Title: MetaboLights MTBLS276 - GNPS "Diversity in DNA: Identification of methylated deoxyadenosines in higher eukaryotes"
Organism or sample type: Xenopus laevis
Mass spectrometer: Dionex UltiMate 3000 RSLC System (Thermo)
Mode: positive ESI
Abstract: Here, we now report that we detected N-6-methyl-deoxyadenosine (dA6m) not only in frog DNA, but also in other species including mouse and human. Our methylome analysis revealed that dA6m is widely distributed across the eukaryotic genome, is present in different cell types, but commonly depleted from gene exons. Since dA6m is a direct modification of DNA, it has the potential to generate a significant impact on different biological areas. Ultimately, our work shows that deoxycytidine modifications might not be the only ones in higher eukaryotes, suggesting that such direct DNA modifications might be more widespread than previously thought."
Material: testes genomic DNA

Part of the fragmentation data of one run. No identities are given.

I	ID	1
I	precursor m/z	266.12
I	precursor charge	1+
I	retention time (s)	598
73.0284 , 58
89.0596 , 100
100.0753 , 69
104.0705 , 49
132.0653 , 61
133.0858 , 39
144.0631 , 51
198.0067 , 39
209.0789 , 61
226.0012 , 86
END

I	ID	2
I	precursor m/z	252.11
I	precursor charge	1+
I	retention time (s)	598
59.0494 , 55
85.0759 , 23
100.0754 , 22
104.0707 , 44
123.0418 , 28
123.0802 , 27
128.0703 , 29
146.0810 , 100
193.0843 , 33
211.9771 , 69
END

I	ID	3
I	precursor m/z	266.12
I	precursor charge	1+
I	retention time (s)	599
73.0283 , 84
89.0597 , 100
104.0704 , 46
123.0804 , 49
132.0652 , 54
133.0859 , 46
144.0630 , 58
198.0066 , 70
209.0787 , 59
226.0013 , 94
END

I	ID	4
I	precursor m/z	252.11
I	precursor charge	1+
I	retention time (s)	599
59.0494 , 49
98.0599 , 12
104.0705 , 39
123.0414 , 31
123.0802 , 25
128.0704 , 26
146.0808 , 100
193.0836 , 35
195.1003 , 19
211.9769 , 36
END

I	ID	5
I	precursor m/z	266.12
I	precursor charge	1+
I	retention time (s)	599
73.0282 , 66
89.0596 , 100
100.0756 , 51
104.0706 , 58
123.0419 , 53
132.0652 , 65
133.0858 , 40
144.0634 , 66
209.0775 , 42
226.0017 , 66
END

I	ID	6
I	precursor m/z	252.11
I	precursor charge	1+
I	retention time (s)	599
59.0493 , 54
100.0756 , 13
101.0597 , 20
104.0705 , 55
123.0413 , 47
123.0803 , 21
128.0705 , 42
146.0810 , 100
193.0843 , 49
211.9768 , 32
END

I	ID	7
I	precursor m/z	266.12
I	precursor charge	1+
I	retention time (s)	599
73.0285 , 82
89.0595 , 100
100.0756 , 51
104.0702 , 73
123.0412 , 21
123.0804 , 25
132.0655 , 79
133.0859 , 56
144.0627 , 98
226.0018 , 74
END

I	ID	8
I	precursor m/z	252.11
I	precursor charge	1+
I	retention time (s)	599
59.0493 , 64
104.0705 , 42
123.0415 , 27
123.0802 , 20
128.0705 , 38
146.0811 , 100
167.0549 , 20
193.0833 , 36
195.1000 , 23
211.9769 , 29
END

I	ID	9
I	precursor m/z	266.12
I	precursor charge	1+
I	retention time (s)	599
73.0285 , 77
89.0595 , 100
100.0755 , 56
104.0702 , 61
132.0652 , 88
133.0858 , 43
144.0629 , 73
198.0062 , 44
209.0782 , 46
226.0009 , 26
END

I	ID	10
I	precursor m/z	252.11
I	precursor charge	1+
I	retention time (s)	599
59.0494 , 63
104.0702 , 32
113.0595 , 9
123.0417 , 27
123.0804 , 20
128.0705 , 34
146.0811 , 100
193.0844 , 29
195.1009 , 12
211.9771 , 43
END

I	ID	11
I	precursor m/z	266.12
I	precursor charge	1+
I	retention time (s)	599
73.0283 , 85
89.0597 , 100
100.0754 , 49
104.0703 , 41
123.0803 , 38
132.0651 , 68
133.0856 , 42
144.0631 , 77
209.0787 , 58
226.0013 , 38
END

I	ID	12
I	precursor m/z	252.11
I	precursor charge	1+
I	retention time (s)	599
59.0494 , 79
104.0705 , 43
123.0418 , 37
123.0804 , 23
128.0705 , 29
146.0810 , 100
193.0846 , 28
193.1217 , 17
195.0997 , 34
211.9768 , 72
END

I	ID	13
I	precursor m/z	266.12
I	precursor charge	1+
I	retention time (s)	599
73.0284 , 71
89.0595 , 100
100.0755 , 55
104.0706 , 35
123.0805 , 46
132.0656 , 66
133.0859 , 55
144.0630 , 20
179.0675 , 20
209.0779 , 59
END

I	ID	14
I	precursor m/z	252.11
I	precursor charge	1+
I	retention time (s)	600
59.0493 , 74
104.0706 , 50
113.0595 , 21
123.0417 , 40
123.0804 , 29
128.0703 , 40
146.0809 , 100
193.0845 , 31
195.1007 , 25
211.9768 , 50
END

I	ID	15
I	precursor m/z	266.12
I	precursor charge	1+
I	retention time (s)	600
73.0284 , 69
89.0596 , 100
100.0755 , 50
104.0705 , 41
121.1010 , 16
123.0801 , 33
132.0656 , 64
133.0858 , 47
144.0632 , 40
209.0780 , 45
END

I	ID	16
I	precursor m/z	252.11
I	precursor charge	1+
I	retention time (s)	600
59.0493 , 59
100.0754 , 13
104.0704 , 44
123.0416 , 28
128.0704 , 32
146.0809 , 100
167.0558 , 11
193.0839 , 41
195.1006 , 25
211.9772 , 43
END

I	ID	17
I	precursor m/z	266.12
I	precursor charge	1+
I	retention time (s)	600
73.0283 , 76
89.0596 , 100
100.0755 , 45
104.0705 , 52
122.0814 , 23
123.0416 , 26
132.0659 , 75
133.0857 , 54
144.0632 , 41
209.0781 , 49
END

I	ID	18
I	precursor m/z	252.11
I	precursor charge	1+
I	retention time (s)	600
59.0493 , 52
104.0705 , 50
123.0415 , 36
123.0803 , 21
128.0705 , 30
146.0809 , 100
167.0558 , 20
193.0845 , 28
195.1007 , 22
211.9765 , 48
END

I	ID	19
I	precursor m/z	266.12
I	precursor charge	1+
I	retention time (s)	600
73.0281 , 54
89.0596 , 100
100.0753 , 42
104.0703 , 47
132.0654 , 41
133.0859 , 42
134.0808 , 19
144.0630 , 38
209.0788 , 35
226.0018 , 33
END

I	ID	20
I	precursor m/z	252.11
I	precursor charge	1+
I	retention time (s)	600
59.0494 , 52
95.0854 , 13
104.0705 , 49
123.0415 , 31
123.0802 , 27
128.0703 , 36
137.0575 , 13
146.0809 , 100
193.0844 , 33
211.9772 , 52
END
